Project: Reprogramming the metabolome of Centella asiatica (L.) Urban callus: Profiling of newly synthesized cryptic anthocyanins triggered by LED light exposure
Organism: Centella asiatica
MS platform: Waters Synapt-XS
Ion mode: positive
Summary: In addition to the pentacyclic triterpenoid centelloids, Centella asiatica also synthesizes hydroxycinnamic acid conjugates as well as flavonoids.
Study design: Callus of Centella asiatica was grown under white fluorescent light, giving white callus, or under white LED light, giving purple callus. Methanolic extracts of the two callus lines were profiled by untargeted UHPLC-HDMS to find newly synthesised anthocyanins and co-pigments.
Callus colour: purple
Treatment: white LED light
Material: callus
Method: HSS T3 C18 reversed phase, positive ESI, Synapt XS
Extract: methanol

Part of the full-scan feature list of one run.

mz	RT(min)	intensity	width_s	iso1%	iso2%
354.315	3.54	2.5e2	5	-	-
234.149	3.54	2.2e2	7	-	-
280.117	3.54	3.3e2	5	-	-
158.016	3.54	3.1e2	11	-	-
190.092	3.56	2.6e2	6	-	-
544.264	3.56	7.2e2	10	-	-
159.104	3.56	4.1e2	7	-	-
540.258	3.56	3.3e2	3	-	-
409.218	3.57	3.9e2	6	39	-
146.072	3.57	3.8e2	5	-	-
170.073	3.58	6.3e2	4	-	-
144.092	3.59	4.8e2	5	-	-
329.210	3.59	3.6e2	4	-	-
312.155	3.59	3.0e2	2	-	-
246.143	3.60	3.6e2	8	-	-
231.071	3.60	2.7e2	4	-	-
200.004	3.60	2.7e2	7	-	-
280.122	3.60	2.5e2	3	-	-
408.161	3.60	3.6e2	5	-	-
197.145	3.61	6.3e2	5	-	-
499.230	3.61	6.0e2	9	-	-
171.163	3.63	3.0e2	13	-	-
280.121	3.65	2.4e2	3	-	-
541.246	3.65	5.6e2	7	-	-
200.004	3.67	3.3e2	7	-	-
224.143	3.67	2.6e2	2	-	-
329.208	3.67	2.5e2	2	-	-
359.129	3.67	2.3e2	2	-	-
377.114	3.67	4.3e2	2	-	-
311.147	3.67	3.8e2	4	-	-
312.155	3.67	3.6e2	4	-	-
158.972	3.68	2.8e2	3	-	-
280.118	3.68	2.4e2	4	-	-
249.082	3.68	3.0e2	2	-	-
158.974	3.68	2.9e2	16	-	-
312.151	3.69	4.2e2	5	-	-
311.144	3.69	3.9e2	4	-	-
224.146	3.69	2.3e2	1	-	-
359.123	3.70	2.5e2	3	-	-
224.144	3.70	3.8e2	3	-	-
340.156	3.72	2.7e2	4	-	-
285.117	3.73	2.6e2	8	-	-
230.086	3.74	2.3e2	5	-	-
358.184	3.74	2.1e2	6	-	-
367.086	3.74	3.1e2	5	-	-
211.126	3.74	2.6e2	3	-	-
322.146	3.75	3.4e2	10	-	-
232.072	3.75	2.5e2	5	-	-
367.080	3.75	2.4e2	3	-	-
266.135	3.77	6.9e2	8	-	-
200.005	3.77	3.8e2	4	-	-
181.100	3.77	2.4e2	8	-	-
359.128	3.78	3.4e2	3	-	-
211.124	3.78	3.0e2	4	-	-
358.188	3.78	2.3e2	2	-	-
230.140	3.79	2.6e2	7	-	-
312.149	3.79	2.2e2	3	-	-
280.119	3.79	2.4e2	8	-	-
354.315	3.79	2.2e2	2	-	-
224.144	3.80	3.1e2	2	-	-
191.007	3.80	2.5e2	8	-	-
417.265	3.81	3.3e2	3	-	-
194.134	3.81	2.4e2	4	-	-
340.155	3.83	2.3e2	6	-	-
359.123	3.85	4.9e2	7	-	-
312.157	3.85	2.3e2	3	-	-
194.131	3.85	2.2e2	2	-	-
191.009	3.85	2.1e2	2	-	-
543.261	3.88	2.5e2	3	-	-
304.131	3.88	2.8e2	2	-	-
224.148	3.89	2.5e2	8	-	-
194.131	3.90	2.4e2	9	-	-
262.115	3.90	2.3e2	4	-	-
359.117	3.91	3.6e2	3	-	-
359.127	3.93	3.4e2	3	-	-
312.147	3.93	2.1e2	1	-	-
213.095	3.94	3.0e2	4	-	-
187.138	3.94	2.3e2	2	-	-
158.973	3.95	3.2e2	9	-	-
213.091	3.95	2.2e2	2	-	-
224.144	3.96	3.0e2	3	-	-
247.148	3.96	2.6e2	5	-	-
227.155	3.97	2.2e2	3	-	-
474.212	3.97	2.3e2	4	33	-
280.118	3.99	3.3e2	2	-	-
312.156	3.99	2.4e2	3	-	-
398.175	4.02	2.4e2	3	-	-
171.163	4.02	2.9e2	11	-	-
205.112	4.02	2.7e2	6	-	-
227.157	4.02	2.4e2	4	-	-
280.122	4.02	2.7e2	1	-	-
359.121	4.03	2.5e2	8	-	-
361.139	4.04	2.7e2	5	-	-
191.007	4.04	2.1e2	4	-	-
158.015	4.05	4.1e2	14	-	-
396.128	4.06	5.4e2	6	-	-
398.179	4.06	2.5e2	2	-	-
187.139	4.07	2.2e2	6	-	-
200.004	4.09	4.4e2	15	-	-
191.006	4.12	2.5e2	5	-	-
